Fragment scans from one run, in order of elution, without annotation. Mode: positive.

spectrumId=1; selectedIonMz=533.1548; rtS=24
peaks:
362.095 <100>;
191.038 <41>;
272.065 <40>;
353.091 <38>;
263.058 <29>;
200.043 <20>;
281.069 <19>;
182.034 <13>;
344.087 <11>;
321.050 <11>

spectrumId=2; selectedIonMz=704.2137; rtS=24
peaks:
365.105 <100>;
362.096 <32>;
163.060 <11>;
366.108 <5>;
145.049 <5>;
353.091 <5>;
325.112 <4>;
363.098 <4>;
272.065 <3>;
343.122 <2>

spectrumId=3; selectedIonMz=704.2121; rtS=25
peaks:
365.105 <100>;
362.096 <31>;
163.060 <14>;
366.109 <6>;
353.091 <6>;
145.049 <5>;
325.112 <5>;
281.070 <3>;
272.064 <3>;
363.097 <3>

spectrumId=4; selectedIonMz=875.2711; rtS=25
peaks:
362.096 <100>;
533.152 <11>;
363.099 <8>;
533.655 <4>;
353.089 <4>;
364.095 <2>;
534.150 <2>

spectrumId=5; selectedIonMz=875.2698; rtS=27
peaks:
362.097 <100>;
533.154 <13>;
363.100 <9>;
533.656 <9>;
353.093 <5>;
364.096 <3>;
281.069 <1>;
534.155 <1>;
272.064 <1>;
536.660 <1>

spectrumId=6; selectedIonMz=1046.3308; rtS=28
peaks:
362.095 <100>;
533.154 <40>;
365.105 <17>;
533.655 <13>;
325.115 <8>;
363.098 <7>;
163.059 <6>;
534.155 <6>;
343.123 <4>;
360.144 <2>

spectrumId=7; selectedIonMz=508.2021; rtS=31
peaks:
120.080 <100>;
166.085 <67>;
365.105 <13>;
121.083 <7>;
167.089 <7>;
127.036 <5>;
131.047 <3>;
149.060 <3>;
353.087 <3>;
145.052 <3>

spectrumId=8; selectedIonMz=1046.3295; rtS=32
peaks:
362.096 <100>;
533.154 <42>;
365.110 <16>;
533.657 <15>;
325.113 <8>;
363.101 <8>;
163.059 <7>;
534.156 <7>;
343.124 <4>;
534.650 <2>

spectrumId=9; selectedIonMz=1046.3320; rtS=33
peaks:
362.098 <100>;
533.155 <48>;
533.656 <20>;
365.106 <17>;
343.122 <7>;
363.101 <7>;
325.112 <7>;
534.153 <6>;
163.060 <6>;
704.217 <2>

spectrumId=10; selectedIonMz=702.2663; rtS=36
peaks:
362.096 <100>;
163.059 <34>;
145.050 <17>;
353.090 <17>;
365.106 <16>;
325.113 <13>;
281.069 <7>;
363.100 <7>;
91.040 <6>;
272.064 <5>

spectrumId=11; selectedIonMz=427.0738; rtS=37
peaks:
261.028 <100>;
279.037 <91>;
189.006 <32>;
158.998 <26>;
185.010 <23>;
177.005 <19>;
195.017 <14>;
213.008 <13>;
280.042 <11>;
201.007 <11>

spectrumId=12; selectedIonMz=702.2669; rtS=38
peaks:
362.097 <100>;
163.060 <51>;
365.106 <16>;
325.113 <15>;
353.094 <13>;
272.064 <10>;
145.050 <9>;
363.102 <7>;
343.126 <6>;
263.066 <5>

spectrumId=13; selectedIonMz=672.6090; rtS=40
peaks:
362.094 <100>;
272.064 <65>;
353.091 <58>;
191.038 <35>;
200.046 <23>;
182.034 <18>;
363.101 <15>;
344.095 <14>;
279.036 <13>;
251.062 <13>

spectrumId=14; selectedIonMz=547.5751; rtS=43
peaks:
279.036 <100>;
261.028 <67>;
297.047 <35>;
365.105 <29>;
237.023 <27>;
494.015 <27>;
170.995 <25>;
342.038 <18>;
253.011 <18>;
321.050 <17>

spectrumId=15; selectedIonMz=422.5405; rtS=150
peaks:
131.003 <100>;
297.988 <60>;
167.019 <55>;
153.003 <54>;
352.012 <54>;
213.968 <52>;
310.983 <52>;
185.125 <49>;
365.109 <47>;
291.944 <45>

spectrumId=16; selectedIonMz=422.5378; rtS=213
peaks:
220.932 <100>;
191.969 <87>;
167.026 <82>;
260.007 <78>;
301.114 <77>;
312.999 <77>;
266.944 <74>;
99.993 <69>;
183.995 <69>;
329.973 <69>

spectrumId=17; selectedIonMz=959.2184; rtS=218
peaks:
286.176 <100>;
183.148 <29>;
211.144 <20>;
287.179 <16>;
858.906 <8>;
189.123 <7>;
184.151 <5>;
859.405 <5>;
858.397 <5>;
171.113 <4>

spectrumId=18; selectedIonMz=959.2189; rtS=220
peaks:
286.177 <100>;
287.180 <33>;
183.149 <25>;
211.145 <22>;
184.150 <12>;
385.245 <11>;
800.879 <8>;
858.914 <7>;
171.114 <7>;
168.065 <7>

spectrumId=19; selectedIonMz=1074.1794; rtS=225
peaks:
286.175 <100>;
183.150 <18>;
211.144 <12>;
287.176 <9>;
114.094 <8>;
244.090 <7>;
845.706 <7>;
588.530 <7>;
979.471 <7>;
385.241 <6>

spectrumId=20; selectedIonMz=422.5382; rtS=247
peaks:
167.021 <100>;
213.042 <65>;
220.970 <63>;
170.938 <60>;
321.116 <54>;
98.978 <52>;
130.998 <49>;
296.960 <48>;
287.983 <48>;
350.946 <48>

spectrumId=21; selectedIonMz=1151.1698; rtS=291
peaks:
226.117 <100>;
410.241 <63>;
183.148 <57>;
340.158 <55>;
473.238 <41>;
584.303 <41>;
169.096 <37>;
318.143 <35>;
437.221 <33>;
198.124 <33>

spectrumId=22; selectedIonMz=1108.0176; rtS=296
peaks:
345.176 <100>;
226.120 <35>;
183.149 <17>;
346.180 <16>;
780.433 <15>;
436.255 <15>;
168.065 <12>;
342.186 <11>;
323.167 <11>;
555.315 <10>

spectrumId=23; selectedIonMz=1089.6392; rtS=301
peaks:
226.120 <100>;
211.142 <42>;
183.148 <40>;
198.124 <28>;
323.169 <26>;
453.243 <26>;
436.258 <22>;
354.176 <22>;
327.164 <19>;
480.312 <18>

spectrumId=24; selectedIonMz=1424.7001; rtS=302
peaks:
436.254 <100>;
226.119 <75>;
183.148 <48>;
1417.411 <35>;
129.101 <33>;
511.282 <32>;
598.302 <32>;
624.369 <32>;
327.169 <30>;
1408.010 <25>

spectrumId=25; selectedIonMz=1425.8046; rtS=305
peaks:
226.118 <100>;
436.253 <72>;
624.370 <34>;
323.173 <34>;
511.284 <33>;
211.144 <32>;
893.484 <25>;
183.148 <24>;
1190.666 <24>;
339.204 <22>

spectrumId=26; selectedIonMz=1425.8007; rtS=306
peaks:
226.119 <100>;
436.255 <87>;
211.144 <37>;
440.249 <36>;
624.372 <35>;
183.146 <35>;
323.172 <29>;
511.289 <29>;
598.304 <26>;
408.263 <26>

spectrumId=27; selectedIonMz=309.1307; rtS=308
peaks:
309.129 <100>;
167.021 <13>;
166.954 <10>;
237.015 <8>;
135.046 <7>;
160.946 <7>;
182.988 <7>;
207.101 <7>;
306.977 <7>;
183.044 <6>

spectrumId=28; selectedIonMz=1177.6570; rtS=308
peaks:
226.118 <100>;
341.181 <57>;
624.367 <28>;
211.145 <26>;
436.265 <25>;
323.173 <24>;
183.151 <22>;
136.074 <20>;
327.163 <19>;
470.240 <19>

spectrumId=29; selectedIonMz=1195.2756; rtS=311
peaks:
226.119 <100>;
381.215 <51>;
268.129 <48>;
436.254 <40>;
183.148 <39>;
399.220 <35>;
354.179 <34>;
211.143 <33>;
453.244 <29>;
286.142 <27>

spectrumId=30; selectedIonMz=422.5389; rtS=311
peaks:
149.011 <100>;
167.022 <93>;
276.947 <76>;
175.035 <67>;
197.960 <64>;
189.967 <63>;
210.068 <63>;
350.980 <62>;
351.953 <61>;
223.052 <60>

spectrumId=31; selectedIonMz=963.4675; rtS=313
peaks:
226.118 <100>;
211.142 <48>;
183.148 <39>;
340.156 <21>;
578.291 <20>;
325.185 <19>;
217.129 <19>;
408.224 <17>;
198.121 <16>;
245.127 <16>

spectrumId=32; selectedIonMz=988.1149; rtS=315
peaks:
226.117 <100>;
183.149 <82>;
211.146 <56>;
323.168 <45>;
198.122 <32>;
436.252 <31>;
640.378 <28>;
217.135 <26>;
453.247 <26>;
327.169 <25>

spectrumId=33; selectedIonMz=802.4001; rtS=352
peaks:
337.273 <100>;
220.036 <34>;
338.275 <17>;
556.297 <9>;
430.099 <7>;
167.025 <7>;
466.134 <7>;
172.996 <6>;
358.110 <6>;
785.387 <6>

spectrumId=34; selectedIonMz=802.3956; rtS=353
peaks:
337.272 <100>;
220.034 <55>;
338.280 <23>;
556.301 <13>;
250.044 <6>;
81.071 <6>;
491.028 <6>;
399.175 <6>;
268.064 <6>;
193.066 <6>

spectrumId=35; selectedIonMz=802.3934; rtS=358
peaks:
337.272 <100>;
556.302 <90>;
538.295 <29>;
338.277 <24>;
557.310 <21>;
152.070 <21>;
586.314 <16>;
220.037 <12>;
766.377 <11>;
140.072 <11>

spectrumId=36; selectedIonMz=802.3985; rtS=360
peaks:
337.273 <100>;
556.298 <66>;
557.311 <33>;
338.278 <28>;
538.290 <24>;
140.069 <17>;
294.070 <17>;
276.066 <12>;
188.089 <11>;
539.301 <11>

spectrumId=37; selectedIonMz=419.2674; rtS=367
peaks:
265.132 <100>;
247.121 <51>;
229.111 <16>;
211.100 <12>;
283.141 <9>;
266.136 <9>;
248.125 <5>;
419.265 <4>;
401.256 <3>;
230.112 <2>

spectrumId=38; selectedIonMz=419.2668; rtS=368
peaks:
265.132 <100>;
247.121 <59>;
229.112 <21>;
211.100 <12>;
266.136 <8>;
283.143 <6>;
248.125 <6>;
267.139 <3>;
212.099 <2>;
247.277 <2>

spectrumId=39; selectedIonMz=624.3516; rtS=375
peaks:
622.029 <100>;
540.007 <13>;
477.988 <6>;
558.017 <5>;
393.970 <3>;
475.992 <3>;
455.986 <3>;
413.976 <3>;
541.008 <3>;
415.975 <2>

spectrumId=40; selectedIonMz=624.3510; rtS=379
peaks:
622.029 <100>;
540.006 <13>;
477.989 <5>;
558.014 <4>;
455.988 <3>;
393.971 <3>;
475.993 <2>;
413.978 <2>;
541.009 <2>;
415.971 <2>

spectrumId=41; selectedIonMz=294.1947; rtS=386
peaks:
275.152 <100>;
257.143 <46>;
223.049 <24>;
149.018 <16>;
239.132 <15>;
131.001 <13>;
276.152 <12>;
257.212 <12>;
279.145 <11>;
95.088 <11>

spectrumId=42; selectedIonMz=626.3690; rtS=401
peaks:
623.031 <100>;
624.032 <38>;
339.289 <15>;
541.016 <11>;
136.077 <10>;
540.006 <9>;
554.326 <7>;
340.288 <7>;
154.086 <6>;
559.023 <5>

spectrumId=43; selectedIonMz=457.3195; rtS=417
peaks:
275.152 <100>;
293.163 <53>;
257.142 <25>;
276.156 <14>;
239.132 <13>;
277.185 <6>;
311.175 <5>;
294.166 <5>;
258.144 <3>;
278.186 <2>

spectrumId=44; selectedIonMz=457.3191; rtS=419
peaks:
275.152 <100>;
293.163 <42>;
257.143 <20>;
239.132 <15>;
276.154 <15>;
311.172 <6>;
294.166 <6>;
277.183 <6>;
258.145 <3>;
275.197 <3>

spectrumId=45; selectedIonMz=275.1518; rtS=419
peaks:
275.152 <100>;
239.129 <26>;
257.141 <25>;
240.129 <5>;
258.143 <5>;
177.079 <2>;
185.032 <2>;
206.102 <2>;
115.009 <2>;
98.974 <2>

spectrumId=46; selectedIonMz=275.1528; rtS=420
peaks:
275.152 <100>;
257.144 <16>;
239.131 <14>;
130.998 <3>;
240.139 <2>;
151.052 <2>;
199.060 <2>;
109.103 <1>;
110.998 <1>;
142.996 <1>

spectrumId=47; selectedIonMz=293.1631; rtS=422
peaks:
275.152 <100>;
293.160 <33>;
239.130 <21>;
257.139 <19>;
276.157 <10>;
121.104 <4>;
207.087 <4>;
84.961 <4>;
277.182 <3>;
258.174 <3>

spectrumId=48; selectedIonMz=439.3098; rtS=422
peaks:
275.152 <100>;
293.163 <50>;
257.144 <24>;
276.157 <15>;
239.131 <8>;
311.171 <8>;
167.027 <5>;
399.792 <4>;
247.178 <3>;
109.106 <3>

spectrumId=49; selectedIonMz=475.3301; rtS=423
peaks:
275.151 <100>;
293.164 <38>;
257.143 <22>;
276.157 <11>;
239.130 <8>;
311.180 <4>;
277.184 <4>;
102.062 <3>;
275.303 <3>;
275.219 <3>

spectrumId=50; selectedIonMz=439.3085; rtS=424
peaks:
275.153 <100>;
293.163 <33>;
239.131 <21>;
257.140 <19>;
276.160 <12>;
311.174 <9>;
294.163 <8>;
295.170 <6>;
253.002 <3>;
217.095 <3>

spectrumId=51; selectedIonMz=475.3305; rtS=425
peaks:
275.153 <100>;
293.162 <42>;
257.142 <25>;
239.131 <24>;
276.156 <14>;
311.174 <9>;
257.180 <6>;
276.252 <5>;
189.016 <5>;
242.107 <5>

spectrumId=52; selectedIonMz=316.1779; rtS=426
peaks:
275.151 <100>;
293.164 <43>;
276.155 <19>;
257.142 <17>;
239.131 <16>;
119.087 <14>;
291.123 <8>;
240.134 <7>;
108.093 <7>;
169.106 <6>

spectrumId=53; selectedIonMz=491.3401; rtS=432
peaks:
301.169 <100>;
283.155 <44>;
303.183 <29>;
302.171 <12>;
191.040 <11>;
284.163 <10>;
265.147 <10>;
312.177 <9>;
285.163 <8>;
195.063 <7>

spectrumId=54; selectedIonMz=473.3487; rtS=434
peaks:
303.184 <100>;
359.209 <59>;
217.126 <53>;
223.049 <50>;
322.224 <41>;
377.221 <32>;
149.011 <28>;
267.162 <23>;
112.030 <19>;
167.022 <18>

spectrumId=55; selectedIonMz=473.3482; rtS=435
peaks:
303.184 <100>;
285.173 <43>;
322.228 <43>;
217.128 <40>;
223.051 <32>;
473.345 <32>;
359.208 <31>;
377.221 <24>;
321.190 <23>;
285.240 <23>

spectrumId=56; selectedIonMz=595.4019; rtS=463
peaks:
335.190 <100>;
317.178 <92>;
318.182 <20>;
336.192 <20>;
301.198 <3>;
337.201 <3>;
319.196 <1>;
297.130 <1>;
317.255 <1>;
353.200 <1>

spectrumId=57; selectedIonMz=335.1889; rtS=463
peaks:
317.178 <100>;
335.190 <68>;
174.990 <29>;
318.182 <19>;
189.005 <18>;
175.019 <17>;
140.983 <16>;
142.981 <15>;
333.153 <14>;
142.999 <14>

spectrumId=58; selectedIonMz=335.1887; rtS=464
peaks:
335.188 <100>;
317.180 <94>;
318.181 <28>;
156.980 <26>;
333.149 <26>;
157.015 <23>;
185.010 <18>;
142.979 <16>;
178.981 <16>;
116.988 <14>

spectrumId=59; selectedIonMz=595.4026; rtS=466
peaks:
335.188 <100>;
317.178 <58>;
336.191 <13>;
318.182 <10>;
301.199 <4>;
319.207 <3>;
353.203 <3>;
337.190 <2>;
319.186 <2>;
321.177 <2>

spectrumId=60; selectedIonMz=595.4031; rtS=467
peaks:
335.190 <100>;
317.180 <69>;
336.193 <13>;
318.179 <11>;
337.199 <2>;
354.202 <2>;
111.082 <2>;
364.655 <2>;
185.049 <2>;
139.161 <2>

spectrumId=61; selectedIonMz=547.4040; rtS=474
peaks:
329.199 <100>;
311.189 <96>;
293.178 <35>;
312.194 <15>;
330.203 <13>;
294.180 <4>;
331.202 <3>;
347.216 <3>;
329.160 <2>;
311.287 <1>

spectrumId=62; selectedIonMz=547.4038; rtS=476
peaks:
311.189 <100>;
329.199 <89>;
293.180 <23>;
330.202 <12>;
312.192 <11>;
545.368 <4>;
347.203 <4>;
331.215 <4>;
203.106 <3>;
367.190 <3>

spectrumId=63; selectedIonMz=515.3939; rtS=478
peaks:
331.215 <100>;
350.257 <85>;
223.048 <65>;
231.139 <56>;
313.204 <56>;
387.245 <43>;
295.193 <39>;
405.247 <34>;
131.003 <26>;
350.757 <25>

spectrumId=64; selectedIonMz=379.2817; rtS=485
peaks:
379.278 <100>;
189.009 <18>;
337.203 <14>;
190.998 <14>;
145.015 <12>;
334.150 <10>;
171.035 <9>;
170.992 <9>;
338.225 <9>;
203.021 <8>

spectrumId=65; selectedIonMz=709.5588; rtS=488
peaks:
379.283 <100>;
353.266 <44>;
380.285 <24>;
354.270 <9>;
369.215 <5>;
381.294 <4>;
337.171 <3>;
279.043 <2>;
184.073 <2>;
350.208 <2>

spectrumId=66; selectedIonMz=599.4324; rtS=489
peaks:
337.205 <100>;
319.194 <27>;
355.215 <27>;
338.208 <23>;
320.197 <8>;
356.219 <4>;
339.214 <2>;
340.232 <2>;
257.107 <2>;
373.221 <2>

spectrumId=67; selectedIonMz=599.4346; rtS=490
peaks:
337.205 <100>;
319.195 <34>;
355.214 <19>;
338.206 <14>;
320.195 <5>;
356.221 <4>;
339.214 <3>;
321.221 <2>;
585.134 <1>;
337.104 <1>

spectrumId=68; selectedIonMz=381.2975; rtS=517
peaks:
189.005 <100>;
174.990 <73>;
185.011 <69>;
170.993 <58>;
131.001 <51>;
143.001 <50>;
203.020 <50>;
199.024 <38>;
181.052 <32>;
161.009 <27>

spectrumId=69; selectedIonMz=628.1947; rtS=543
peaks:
355.072 <100>;
299.065 <78>;
223.064 <60>;
371.105 <40>;
356.072 <38>;
285.011 <37>;
357.072 <36>;
225.047 <30>;
300.058 <27>;
359.025 <26>

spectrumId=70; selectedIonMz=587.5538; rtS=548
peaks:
587.546 <100>;
299.143 <11>;
558.014 <8>;
327.876 <7>;
377.210 <6>;
363.086 <5>;
390.991 <5>;
187.105 <5>;
146.981 <5>

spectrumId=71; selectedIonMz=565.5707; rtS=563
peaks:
310.310 <100>;
282.279 <84>;
309.327 <27>;
311.317 <22>;
281.292 <20>;
327.334 <17>;
283.282 <15>;
328.340 <12>;
299.302 <10>;
344.938 <4>

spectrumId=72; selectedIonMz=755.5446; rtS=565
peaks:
184.072 <100>;
679.455 <5>;
447.286 <4>;
125.001 <3>;
738.483 <3>;
233.174 <3>;
505.339 <3>;
115.077 <3>;
273.219 <3>;
117.091 <3>

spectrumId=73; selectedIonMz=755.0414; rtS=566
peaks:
184.073 <100>;
621.417 <9>;
185.075 <8>;
175.138 <6>;
669.420 <4>;
115.081 <4>;
505.341 <4>;
124.997 <3>;
117.087 <3>;
679.496 <3>

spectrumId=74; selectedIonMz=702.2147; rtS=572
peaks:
355.070 <100>;
299.059 <69>;
359.029 <41>;
223.064 <40>;
356.070 <39>;
225.043 <34>;
371.104 <33>;
357.066 <27>;
184.073 <26>;
167.056 <22>

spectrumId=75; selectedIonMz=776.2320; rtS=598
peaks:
299.061 <100>;
355.070 <92>;
223.063 <64>;
359.033 <59>;
356.072 <43>;
225.043 <34>;
357.067 <30>;
371.097 <28>;
285.011 <27>;
429.089 <26>

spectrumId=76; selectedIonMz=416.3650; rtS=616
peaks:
151.074 <100>;
152.082 <28>;
191.109 <28>;
150.069 <12>;
177.089 <11>;
153.087 <10>;
416.359 <8>;
369.235 <7>;
149.103 <7>;
178.986 <7>

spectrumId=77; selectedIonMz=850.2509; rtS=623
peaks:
355.071 <100>;
371.103 <71>;
299.065 <65>;
356.072 <41>;
223.064 <35>;
429.085 <35>;
360.033 <29>;
359.031 <28>;
341.014 <21>;
373.085 <20>

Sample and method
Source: Homo sapiens
Acquired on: maXis
Extract: methanol-water (4:1)
Material: breast milk
Clinical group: healthy
Method: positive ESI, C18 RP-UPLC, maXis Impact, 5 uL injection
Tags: breast milk, GNPS, SEED CMI
